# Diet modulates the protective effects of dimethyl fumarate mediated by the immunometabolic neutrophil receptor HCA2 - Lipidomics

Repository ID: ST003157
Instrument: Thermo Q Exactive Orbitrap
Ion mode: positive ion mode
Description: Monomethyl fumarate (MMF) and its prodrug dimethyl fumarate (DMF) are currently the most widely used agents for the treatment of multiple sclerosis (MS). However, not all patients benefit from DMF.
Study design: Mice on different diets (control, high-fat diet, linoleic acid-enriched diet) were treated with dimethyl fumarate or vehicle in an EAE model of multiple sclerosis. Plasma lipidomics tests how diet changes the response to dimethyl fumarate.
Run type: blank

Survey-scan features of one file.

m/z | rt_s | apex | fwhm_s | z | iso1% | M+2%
523.474 | 1068 | 2.2e4 | 18 | - | - | -
591.498 | 1070 | 3.2e4 | 50 | - | - | -
720.691 | 1071 | 2.4e4 | 10 | - | - | -
880.765 | 1071 | 2.2e4 | 14 | - | - | -
760.683 | 1072 | 5.8e4 | 11 | 1 | 53 | -
529.464 | 1072 | 5.0e4 | 10 | 1 | 40 | -
885.721 | 1072 | 4.5e4 | 11 | 1 | 58 | -
589.519 | 1075 | 2.5e4 | 9 | - | - | -
819.636 | 1077 | 1.3e5 | 24 | 1 | 52 | 13
1739.487 | 1077 | 4.0e4 | 10 | 1 | 123 | -
710.632 | 1077 | 2.5e4 | 24 | - | - | -
814.681 | 1078 | 1.2e5 | 23 | 1 | 60 | -
672.630 | 1078 | 4.9e4 | 13 | - | - | -
741.605 | 1078 | 4.7e4 | 11 | 1 | 43 | -
704.657 | 1078 | 3.1e4 | 16 | 1 | 49 | -
835.611 | 1078 | 2.4e4 | 23 | 1 | 46 | -
734.667 | 1080 | 4.6e4 | 13 | 1 | 56 | -
712.685 | 1080 | 2.9e4 | 13 | 1 | 55 | -
783.631 | 1080 | 2.7e4 | 8 | 1 | 49 | -
736.648 | 1080 | 2.5e4 | 14 | 1 | 59 | -
730.672 | 1080 | 2.2e4 | 17 | 1 | 44 | -
737.577 | 1084 | 2.0e5 | 11 | 1 | 46 | 14
732.620 | 1084 | 8.2e4 | 11 | 1 | 50 | 18
767.619 | 1087 | 2.1e4 | 17 | - | - | -
816.685 | 1088 | 2.3e4 | 34 | - | - | -
647.488 | 1091 | 2.6e4 | 10 | - | - | -
658.636 | 1092 | 2.3e4 | 7 | 1 | 53 | -
1053.325 | 1092 | 2.3e4 | 8 | - | - | -
545.457 | 1094 | 1.7e5 | 9 | 1 | 36 | 10
944.743 | 1094 | 1.1e5 | 14 | 1 | 64 | 19
563.468 | 1094 | 5.1e4 | 9 | 1 | 44 | -
949.699 | 1095 | 1.2e5 | 26 | 1 | 69 | 19
727.581 | 1095 | 6.3e4 | 10 | 1 | 54 | -
749.563 | 1095 | 5.8e4 | 10 | 1 | 54 | -
589.517 | 1095 | 2.7e4 | 10 | - | - | -
965.672 | 1095 | 2.5e4 | 11 | 1 | 52 | -
1812.497 | 1096 | 2.8e4 | 10 | 1 | 176 | -
792.655 | 1098 | 8.3e4 | 8 | 1 | 46 | 14
674.645 | 1099 | 5.5e4 | 11 | 1 | 43 | -
703.588 | 1099 | 4.1e4 | 22 | 1 | 50 | -
